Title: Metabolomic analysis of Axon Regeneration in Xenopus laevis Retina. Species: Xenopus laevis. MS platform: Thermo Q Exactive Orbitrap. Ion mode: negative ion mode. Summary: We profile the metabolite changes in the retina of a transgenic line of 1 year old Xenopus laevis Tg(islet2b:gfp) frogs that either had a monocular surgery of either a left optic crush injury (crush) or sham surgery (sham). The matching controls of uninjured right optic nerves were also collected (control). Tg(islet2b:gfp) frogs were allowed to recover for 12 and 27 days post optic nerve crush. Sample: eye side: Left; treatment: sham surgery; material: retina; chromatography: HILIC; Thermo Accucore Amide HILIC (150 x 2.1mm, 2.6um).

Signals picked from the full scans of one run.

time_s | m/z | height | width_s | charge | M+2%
109 | 127.8964 | 3.2e4 | 4 | - | -
109 | 156.0560 | 3.1e4 | 5 | - | -
109 | 212.8345 | 2.7e4 | 4 | - | -
109 | 231.8293 | 2.6e4 | 3 | - | -
109 | 233.8276 | 2.1e4 | 3 | - | -
109 | 172.8673 | 2.0e4 | 3 | - | -
109 | 267.7484 | 2.0e4 | 4 | - | -
109 | 214.8328 | 2.0e4 | 3 | - | -
109 | 144.8927 | 1.8e4 | 15 | - | -
109 | 248.8027 | 1.6e4 | 3 | - | -
109 | 269.7464 | 1.6e4 | 3 | - | -
109 | 182.8962 | 1.5e4 | 3 | - | -
109 | 234.7616 | 1.4e4 | 3 | - | -
109 | 146.9075 | 1.4e4 | 5 | - | -
109 | 258.9162 | 1.4e4 | 3 | - | -
109 | 318.7244 | 1.2e4 | 4 | - | -
109 | 187.8390 | 1.1e4 | 3 | - | -
109 | 231.9316 | 1.0e4 | 4 | - | -
109 | 100.9038 | 9.6e3 | 6 | - | -
109 | 139.8960 | 9.2e3 | 6 | - | -
112 | 80.9736 | 2.7e5 | 4 | - | -
112 | 144.9224 | 1.2e4 | 3 | - | -
114 | 116.9274 | 9.9e3 | 4 | - | -
114 | 150.8886 | 9.8e3 | 4 | - | -
114 | 115.9196 | 9.0e3 | 6 | - | -
115 | 80.9736 | 2.4e5 | 3 | - | -
115 | 132.8660 | 9.0e4 | 4 | - | -
116 | 178.9766 | 8.4e4 | 4 | - | -
116 | 352.0730 | 4.7e4 | 5 | - | -
116 | 164.0040 | 4.2e4 | 8 | - | -
116 | 112.9827 | 2.6e4 | 5 | - | -
116 | 336.0782 | 2.6e4 | 5 | 1 | -
116 | 172.1095 | 1.9e4 | 4 | - | -
116 | 112.9823 | 1.9e4 | 6 | - | -
116 | 248.9733 | 1.6e4 | 4 | - | -
116 | 172.0632 | 1.3e4 | 5 | - | -
116 | 84.9894 | 8.4e3 | 6 | - | -
117 | 165.0006 | 4.3e5 | 5 | - | -
117 | 190.9282 | 4.3e5 | 3 | 1 | 4
117 | 345.1840 | 1.9e5 | 4 | 1 | -
